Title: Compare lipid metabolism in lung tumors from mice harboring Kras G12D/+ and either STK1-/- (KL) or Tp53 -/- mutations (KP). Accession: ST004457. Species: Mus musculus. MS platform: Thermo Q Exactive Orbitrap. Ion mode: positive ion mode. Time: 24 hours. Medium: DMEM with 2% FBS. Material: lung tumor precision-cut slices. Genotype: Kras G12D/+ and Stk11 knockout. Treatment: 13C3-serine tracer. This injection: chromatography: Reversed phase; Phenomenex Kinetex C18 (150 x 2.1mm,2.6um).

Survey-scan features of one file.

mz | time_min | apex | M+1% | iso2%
858.792 | 13.85 | 2.3e6 | - | -
712.588 | 13.85 | 2.2e6 | 53 | -
683.501 | 13.85 | 2.0e6 | 48 | -
881.801 | 13.85 | 1.2e6 | 73 | -
656.595 | 13.85 | 8.9e5 | - | -
789.621 | 13.85 | 8.5e5 | - | -
847.798 | 13.85 | 7.6e5 | - | -
1033.745 | 13.85 | 7.2e5 | - | -
929.818 | 13.86 | 4.1e6 | 32 | -
937.844 | 13.86 | 6.8e5 | - | -
630.619 | 13.87 | 6.4e6 | - | -
671.580 | 13.87 | 6.0e6 | - | -
812.544 | 13.87 | 2.3e6 | - | -
932.768 | 13.87 | 1.6e6 | - | -
888.824 | 13.87 | 1.2e6 | - | -
964.773 | 13.87 | 1.1e6 | 59 | -
632.624 | 13.87 | 1.1e6 | - | -
900.648 | 13.87 | 1.1e6 | - | -
955.755 | 13.87 | 1.0e6 | - | -
676.551 | 13.88 | 6.3e6 | 45 | 10
880.736 | 13.88 | 4.6e6 | - | -
641.491 | 13.88 | 3.3e6 | 46 | -
654.618 | 13.88 | 2.6e6 | - | -
955.853 | 13.88 | 2.2e6 | - | -
821.823 | 13.88 | 2.0e6 | - | -
675.532 | 13.88 | 1.6e6 | 37 | -
818.813 | 13.88 | 1.1e6 | - | -
1078.805 | 13.88 | 9.7e5 | 54 | -
836.761 | 13.88 | 9.4e5 | - | -
979.777 | 13.88 | 8.8e5 | - | -
804.648 | 13.88 | 8.2e5 | - | -
674.635 | 13.88 | 8.0e5 | - | -
793.570 | 13.88 | 7.7e5 | - | -
833.863 | 13.88 | 7.0e5 | - | -
726.567 | 13.88 | 2.9e6 | 57 | -
622.549 | 13.88 | 1.4e6 | - | -
910.821 | 13.88 | 1.1e6 | - | -
656.561 | 13.89 | 1.7e6 | 46 | -
672.584 | 13.89 | 1.4e6 | - | -
605.512 | 13.89 | 8.1e5 | - | -
614.536 | 13.89 | 7.7e5 | - | -
600.557 | 13.90 | 6.0e6 | 38 | 10
758.606 | 13.90 | 3.8e6 | 54 | -
631.622 | 13.90 | 2.9e6 | - | -
823.829 | 13.90 | 1.9e6 | 53 | 71
817.809 | 13.90 | 1.4e6 | - | -
659.501 | 13.90 | 1.4e6 | - | -
822.826 | 13.90 | 1.2e6 | - | -
951.742 | 13.90 | 1.2e6 | - | -
875.657 | 13.90 | 9.6e5 | - | -
952.829 | 13.90 | 7.2e5 | - | -
766.540 | 13.90 | 7.0e5 | - | -
831.667 | 13.90 | 6.9e5 | - | -
621.547 | 13.91 | 3.1e6 | - | -
938.854 | 13.91 | 1.9e6 | 75 | -
738.603 | 13.91 | 1.6e6 | 56 | -
933.867 | 13.91 | 1.6e6 | 41 | -
803.762 | 13.91 | 1.6e6 | 79 | -
800.698 | 13.91 | 1.3e6 | - | -
657.507 | 13.91 | 1.2e6 | 46 | -
837.548 | 13.91 | 1.2e6 | - | -
929.758 | 13.91 | 9.6e5 | - | -
933.770 | 13.91 | 8.5e5 | - | -
809.783 | 13.92 | 4.0e6 | 73 | 100
843.723 | 13.92 | 3.9e6 | 51 | 13
807.777 | 13.92 | 3.4e6 | 61 | -
541.519 | 13.92 | 2.7e6 | 44 | -
805.770 | 13.92 | 2.4e6 | 83 | -
819.816 | 13.92 | 2.3e6 | - | -
827.843 | 13.92 | 9.6e5 | 67 | 82
554.513 | 13.92 | 8.6e5 | - | -
977.839 | 13.92 | 7.7e5 | - | -
797.743 | 13.93 | 4.5e6 | - | -
558.546 | 13.93 | 2.0e6 | 42 | -
970.786 | 13.93 | 1.4e6 | 78 | -
810.639 | 13.93 | 1.2e6 | 51 | -
831.857 | 13.93 | 7.2e5 | - | -
523.509 | 13.94 | 4.6e6 | 35 | -
942.695 | 13.94 | 3.5e6 | 58 | 24
874.653 | 13.94 | 1.8e6 | - | -
983.883 | 13.94 | 1.1e6 | - | -
563.501 | 13.94 | 9.1e5 | - | -
820.819 | 13.95 | 1.3e6 | - | -
979.845 | 13.95 | 1.0e6 | - | -
988.770 | 13.95 | 8.5e5 | - | -
616.603 | 13.95 | 7.8e6 | - | -
776.653 | 13.95 | 4.9e6 | 55 | 19
635.617 | 13.95 | 4.6e6 | - | -
813.796 | 13.95 | 2.7e6 | 45 | 62
932.864 | 13.95 | 2.3e6 | - | -
883.773 | 13.95 | 2.0e6 | - | -
930.840 | 13.95 | 2.0e6 | 29 | -
839.553 | 13.95 | 1.1e6 | - | -
976.835 | 13.95 | 1.1e6 | - | -
656.595 | 13.95 | 8.2e5 | - | -
617.491 | 13.95 | 8.1e5 | - | -
644.597 | 13.95 | 7.3e5 | - | -
1005.868 | 13.95 | 7.3e5 | - | -
716.634 | 13.96 | 7.8e6 | - | -
796.739 | 13.96 | 7.3e6 | - | -
670.611 | 13.96 | 5.1e6 | 69 | 65
876.647 | 13.96 | 2.1e6 | 59 | -
958.880 | 13.96 | 1.9e6 | 67 | -
834.790 | 13.96 | 1.8e6 | 75 | -
798.746 | 13.96 | 1.8e6 | - | -
693.543 | 13.96 | 1.8e6 | - | -
852.684 | 13.96 | 1.7e6 | 61 | -
800.654 | 13.96 | 1.6e6 | 42 | -
830.663 | 13.96 | 1.4e6 | - | -
825.765 | 13.96 | 1.2e6 | 51 | -
1028.865 | 13.96 | 8.5e5 | 70 | -
886.858 | 13.96 | 7.3e5 | - | -
718.641 | 13.97 | 1.4e6 | - | -
982.880 | 13.97 | 1.3e6 | - | -
911.825 | 13.97 | 8.2e5 | - | -
850.653 | 13.97 | 7.3e5 | - | -
714.603 | 13.98 | 2.7e6 | 58 | -
973.797 | 13.98 | 2.6e6 | 63 | -
930.752 | 13.98 | 1.4e6 | 64 | -
916.833 | 13.98 | 1.2e6 | - | -
884.776 | 13.98 | 1.1e6 | 55 | -
927.743 | 13.98 | 9.1e5 | - | -
692.655 | 13.98 | 9.0e5 | - | -
684.650 | 13.99 | 2.1e6 | 43 | -
632.561 | 13.99 | 1.9e6 | 38 | -
615.580 | 13.99 | 1.3e6 | 37 | -
694.546 | 13.99 | 7.3e5 | - | -
980.847 | 13.99 | 7.0e5 | - | -
671.561 | 14.00 | 2.9e6 | 58 | -
520.509 | 14.00 | 1.2e6 | - | -
760.622 | 14.00 | 1.0e6 | - | -
660.614 | 14.00 | 7.4e5 | - | -
615.535 | 14.00 | 6.9e5 | - | -
928.833 | 14.01 | 6.5e6 | - | -
632.634 | 14.01 | 4.0e6 | 56 | 39
702.566 | 14.01 | 3.8e6 | 57 | 15
658.577 | 14.01 | 1.7e6 | 55 | -
918.695 | 14.02 | 7.1e6 | 56 | 19
611.540 | 14.02 | 5.7e6 | 43 | 15
717.637 | 14.02 | 4.6e6 | - | -
978.774 | 14.02 | 3.0e6 | 71 | 20
665.591 | 14.02 | 2.8e6 | - | -
667.506 | 14.02 | 2.0e6 | 44 | -
626.572 | 14.02 | 1.8e6 | 48 | -
1004.789 | 14.02 | 9.7e5 | 65 | -
904.679 | 14.02 | 8.0e5 | 74 | -
776.582 | 14.02 | 8.0e5 | - | -
784.622 | 14.02 | 7.7e5 | - | -
642.618 | 14.02 | 7.6e5 | - | -
825.680 | 14.02 | 7.3e5 | - | -
802.669 | 14.02 | 5.6e6 | 40 | 16
909.810 | 14.02 | 1.7e6 | - | -
636.558 | 14.02 | 1.1e6 | 55 | -
652.652 | 14.02 | 8.0e5 | 47 | -
857.683 | 14.02 | 7.6e5 | - | -
681.618 | 14.03 | 6.4e6 | 47 | 12
591.534 | 14.03 | 1.7e6 | - | -
614.576 | 14.03 | 9.0e5 | - | -
852.647 | 14.03 | 8.2e5 | - | -
610.613 | 14.03 | 7.8e5 | - | -
832.620 | 14.03 | 7.0e5 | - | -
660.629 | 14.04 | 1.0e6 | - | -
1649.374 | 14.04 | 7.3e5 | - | -
1589.350 | 14.05 | 1.1e6 | - | -
1627.392 | 14.05 | 7.3e5 | 134 | 101
839.688 | 14.06 | 7.0e6 | - | -
592.538 | 14.06 | 1.1e6 | - | -
1234.538 | 14.06 | 1.1e6 | - | -
830.718 | 14.06 | 9.8e5 | 61 | -
894.694 | 14.07 | 2.6e6 | 63 | -
835.174 | 14.07 | 1.3e6 | 39 | -
838.182 | 14.07 | 7.1e5 | - | -
1618.390 | 14.07 | 7.1e5 | 83 | 101
1588.346 | 14.07 | 6.9e5 | - | -
630.597 | 14.07 | 6.9e5 | - | -
1246.031 | 14.08 | 1.0e6 | - | -
654.640 | 14.08 | 7.9e5 | - | -
853.655 | 14.09 | 4.0e6 | 53 | 20
1652.375 | 14.09 | 1.8e6 | 101 | 80
622.577 | 14.09 | 1.5e6 | 53 | -
1642.887 | 14.09 | 1.2e6 | - | -
1641.384 | 14.09 | 6.8e5 | 176 | -
826.667 | 14.09 | 7.0e5 | - | -
1656.410 | 14.10 | 1.3e6 | 116 | -
1642.386 | 14.10 | 1.2e6 | 95 | -
1549.262 | 14.10 | 1.1e6 | 112 | 45
838.631 | 14.10 | 6.9e5 | - | -
840.691 | 14.11 | 2.0e6 | - | -
678.566 | 14.12 | 2.3e6 | 61 | -
1235.040 | 14.12 | 1.0e6 | - | -
1234.036 | 14.12 | 7.9e5 | - | -
584.561 | 14.12 | 7.0e5 | - | -
1245.530 | 14.14 | 1.1e6 | 51 | -
1658.415 | 14.15 | 1.0e6 | 53 | -
752.583 | 14.15 | 7.8e5 | 61 | -
636.628 | 14.16 | 1.3e6 | 56 | -
638.636 | 14.16 | 9.1e5 | 44 | -
1004.789 | 14.16 | 3.8e6 | 64 | 26
863.697 | 14.16 | 1.6e6 | 70 | -
632.561 | 14.16 | 1.5e6 | - | -
880.679 | 14.16 | 1.2e6 | - | -
969.751 | 14.16 | 8.5e5 | 60 | -
1244.219 | 14.17 | 1.8e6 | 94 | 60
681.661 | 14.17 | 8.7e5 | - | -
1067.644 | 14.17 | 8.4e5 | 83 | -
1459.290 | 14.17 | 8.1e5 | 129 | 84
587.595 | 14.17 | 8.0e5 | - | -
644.595 | 14.18 | 6.5e6 | 35 | 17
658.577 | 14.18 | 1.6e6 | 43 | 58
586.592 | 14.18 | 1.2e6 | - | -
1266.203 | 14.18 | 1.0e6 | 112 | 64
951.801 | 14.19 | 1.4e6 | - | -
580.603 | 14.19 | 1.3e6 | 52 | -
669.543 | 14.19 | 1.1e6 | 44 | -
1199.122 | 14.19 | 1.0e6 | 57 | 42
928.744 | 14.19 | 7.1e5 | - | -
933.810 | 14.19 | 6.8e5 | - | -
908.807 | 14.20 | 3.0e6 | 74 | -
668.625 | 14.20 | 2.2e6 | - | -
876.684 | 14.20 | 1.5e6 | 58 | -
930.752 | 14.20 | 1.5e6 | 88 | -
834.637 | 14.20 | 9.1e5 | - | -
677.655 | 14.21 | 2.1e6 | 45 | -
647.561 | 14.21 | 2.0e6 | - | -
557.541 | 14.22 | 5.2e6 | - | -
1270.236 | 14.22 | 2.6e6 | 105 | 67
1292.217 | 14.22 | 2.1e6 | 110 | 68
688.588 | 14.22 | 1.7e6 | - | -
906.260 | 14.22 | 1.5e6 | 86 | 70
1485.306 | 14.22 | 9.8e5 | 56 | -
1078.805 | 14.23 | 9.2e5 | 74 | -
623.503 | 14.23 | 7.1e5 | - | -
818.664 | 14.23 | 5.6e6 | 54 | -
622.578 | 14.24 | 5.8e6 | 42 | 12
1303.296 | 14.24 | 2.1e6 | 81 | 44
636.656 | 14.24 | 1.6e6 | - | -
1224.128 | 14.24 | 8.0e5 | - | -
828.684 | 14.25 | 2.3e6 | 71 | -
1325.278 | 14.25 | 1.4e6 | 106 | 40
812.673 | 14.25 | 1.1e6 | - | -
686.585 | 14.26 | 5.4e6 | 41 | -
575.502 | 14.26 | 3.7e6 | 42 | -
927.743 | 14.26 | 1.3e6 | - | -
612.608 | 14.27 | 5.1e6 | 43 | 19
707.677 | 14.27 | 4.1e6 | 49 | 17
728.582 | 14.27 | 1.4e6 | 50 | -
820.670 | 14.27 | 1.0e6 | - | -
1223.124 | 14.27 | 7.2e5 | - | -
654.666 | 14.28 | 3.0e6 | - | -
671.574 | 14.28 | 9.8e5 | - | -
810.638 | 14.28 | 7.5e5 | 72 | -
982.880 | 14.29 | 1.6e6 | - | -
1031.809 | 14.29 | 1.3e6 | 52 | -
902.700 | 14.29 | 8.1e5 | - | -
883.773 | 14.29 | 1.1e6 | - | -
679.585 | 14.31 | 2.1e6 | 44 | -
674.630 | 14.31 | 2.0e6 | 42 | -
652.660 | 14.31 | 1.7e6 | - | -
653.663 | 14.31 | 1.6e6 | - | -
836.695 | 14.31 | 1.5e6 | 74 | -
639.592 | 14.31 | 1.5e6 | 36 | -
902.761 | 14.31 | 1.0e6 | 62 | -
1532.396 | 14.31 | 7.4e5 | - | -
817.723 | 14.32 | 7.1e6 | - | -
802.633 | 14.32 | 6.9e6 | 51 | 21
597.545 | 14.32 | 6.4e6 | 39 | -
852.684 | 14.32 | 3.3e6 | 52 | -
887.780 | 14.32 | 2.9e6 | - | -
1267.150 | 14.32 | 2.8e6 | 80 | 46
838.703 | 14.32 | 2.1e6 | - | -
1216.066 | 14.32 | 1.4e6 | 76 | 43
919.849 | 14.32 | 1.4e6 | - | -
974.808 | 14.32 | 1.2e6 | - | -
634.577 | 14.32 | 7.3e5 | - | -
634.613 | 14.32 | 6.9e5 | - | -
652.587 | 14.33 | 7.3e5 | - | -
635.501 | 14.34 | 1.9e6 | 38 | -
770.681 | 14.35 | 2.0e6 | 55 | -
705.586 | 14.35 | 1.7e6 | - | -
1054.805 | 14.35 | 7.8e5 | 80 | -
920.853 | 14.35 | 7.7e5 | - | -
672.593 | 14.36 | 6.9e6 | 48 | 13
1174.056 | 14.36 | 3.4e6 | 85 | 36
758.384 | 14.36 | 1.2e6 | - | -
633.506 | 14.36 | 1.1e6 | 56 | -
961.796 | 14.36 | 7.8e5 | - | -
1169.101 | 14.36 | 7.0e5 | 65 | -
888.784 | 14.36 | 1.5e6 | 49 | -
866.662 | 14.36 | 1.2e6 | - | -
678.552 | 14.36 | 1.1e6 | - | -
756.552 | 14.36 | 1.0e6 | - | -
886.776 | 14.36 | 7.8e5 | - | -
958.787 | 14.36 | 6.8e5 | - | -
828.648 | 14.37 | 6.4e6 | 63 | 22
704.582 | 14.37 | 2.6e6 | - | -
677.548 | 14.37 | 1.5e6 | - | -
523.472 | 14.37 | 1.3e6 | - | -
586.577 | 14.37 | 1.2e6 | - | -
1228.150 | 14.37 | 1.0e6 | - | -
606.619 | 14.38 | 4.5e6 | 48 | -
983.883 | 14.38 | 1.2e6 | - | -
977.817 | 14.38 | 1.1e6 | - | -
666.567 | 14.38 | 6.8e5 | - | -
593.491 | 14.39 | 5.8e6 | 44 | 7
1225.139 | 14.39 | 5.6e6 | 79 | 40
1188.035 | 14.39 | 8.0e5 | 71 | -
630.556 | 14.40 | 5.1e6 | - | -
885.773 | 14.40 | 1.9e6 | - | -
1030.805 | 14.40 | 1.8e6 | - | -
583.557 | 14.40 | 1.3e6 | - | -
1127.089 | 14.40 | 1.2e6 | 71 | 34
651.533 | 14.42 | 2.5e6 | 44 | -
878.700 | 14.42 | 1.7e6 | 56 | 26
601.518 | 14.42 | 1.7e6 | - | -
822.674 | 14.42 | 8.8e5 | 65 | -
876.648 | 14.43 | 6.6e6 | 57 | 23
975.812 | 14.43 | 3.7e6 | 65 | -
972.802 | 14.43 | 3.4e6 | 66 | -
884.770 | 14.43 | 2.8e6 | - | -
826.714 | 14.43 | 1.6e6 | - | -
996.802 | 14.45 | 1.0e6 | 84 | -
954.850 | 14.46 | 4.7e6 | - | -
867.665 | 14.46 | 7.2e5 | - | -
660.593 | 14.46 | 7.0e5 | - | -
872.702 | 14.47 | 2.7e6 | 19 | -
696.626 | 14.47 | 1.9e6 | - | -
675.532 | 14.47 | 1.3e6 | 32 | -
940.677 | 14.47 | 9.0e5 | 50 | -
854.700 | 14.47 | 8.5e5 | 66 | 56
999.812 | 14.50 | 1.2e6 | - | -
1389.964 | 14.50 | 6.9e5 | - | -
645.543 | 14.50 | 5.2e6 | 46 | 11
623.561 | 14.50 | 2.8e6 | 49 | -
647.614 | 14.50 | 2.1e6 | - | -
608.625 | 14.50 | 2.0e6 | 59 | -
697.630 | 14.50 | 1.1e6 | - | -
897.731 | 14.50 | 9.7e5 | - | -
654.615 | 14.50 | 9.5e5 | - | -
848.291 | 14.50 | 8.7e5 | 62 | -
646.611 | 14.51 | 2.5e6 | - | -
695.559 | 14.51 | 1.3e6 | 58 | -
673.576 | 14.52 | 2.2e6 | 45 | -
892.677 | 14.52 | 9.0e5 | - | -
661.516 | 14.52 | 8.0e5 | - | -
671.665 | 14.52 | 7.5e5 | - | -
1388.960 | 14.52 | 7.5e5 | - | -
854.655 | 14.53 | 3.3e6 | 18 | -
846.292 | 14.53 | 1.7e6 | 70 | -
907.793 | 14.53 | 1.4e6 | - | -
955.853 | 14.54 | 2.9e6 | 38 | -
874.630 | 14.54 | 9.9e5 | 47 | -
603.533 | 14.55 | 7.6e6 | 39 | -
952.834 | 14.55 | 4.6e6 | - | -
1004.865 | 14.55 | 1.9e6 | - | -
659.522 | 14.55 | 1.4e6 | - | -
653.548 | 14.56 | 6.3e6 | 36 | -
634.641 | 14.56 | 3.1e6 | - | -
613.556 | 14.56 | 2.9e6 | 45 | 11
944.710 | 14.56 | 2.6e6 | 64 | -
716.619 | 14.56 | 2.3e6 | - | -
851.697 | 14.56 | 1.8e6 | 53 | -
669.522 | 14.56 | 8.9e5 | - | -
619.506 | 14.56 | 8.7e5 | - | -
1371.934 | 14.56 | 8.3e5 | - | -
754.536 | 14.56 | 7.1e5 | - | -
843.732 | 14.57 | 3.6e6 | 80 | 70
830.655 | 14.57 | 1.0e6 | - | -
900.802 | 14.57 | 3.6e6 | - | -
717.622 | 14.58 | 1.1e6 | - | -
709.693 | 14.58 | 8.1e5 | - | -
914.817 | 14.58 | 7.0e5 | - | -
672.626 | 14.59 | 5.4e6 | 68 | 53
828.648 | 14.59 | 5.0e6 | 57 | -
855.668 | 14.59 | 1.0e6 | - | -
714.603 | 14.59 | 9.1e5 | 51 | -
1302.290 | 14.59 | 8.7e5 | 104 | 45
749.512 | 14.59 | 7.5e5 | 38 | -
733.538 | 14.60 | 2.0e6 | - | -
635.644 | 14.60 | 8.9e5 | - | -
523.508 | 14.60 | 7.9e5 | - | -
898.736 | 14.60 | 7.6e5 | - | -
1532.397 | 14.60 | 7.5e5 | 63 | 90
832.726 | 14.62 | 2.1e6 | 31 | -
629.551 | 14.63 | 6.0e6 | 46 | -
658.611 | 14.63 | 3.0e6 | 43 | 29
677.548 | 14.63 | 2.6e6 | 43 | -
906.790 | 14.63 | 2.4e6 | - | -
1005.868 | 14.63 | 1.3e6 | 56 | -
694.670 | 14.63 | 9.9e5 | - | -
734.541 | 14.63 | 9.5e5 | - | -
600.608 | 14.63 | 8.1e5 | - | -
652.536 | 14.63 | 7.6e5 | - | -
695.676 | 14.63 | 7.6e5 | - | -
731.592 | 14.63 | 7.5e5 | - | -
931.834 | 14.64 | 2.2e6 | 36 | -
593.550 | 14.64 | 7.3e5 | - | -
927.822 | 14.64 | 4.0e6 | - | -
1501.410 | 14.64 | 2.1e6 | - | -
826.635 | 14.64 | 1.7e6 | 54 | -
916.677 | 14.64 | 1.2e6 | 46 | -
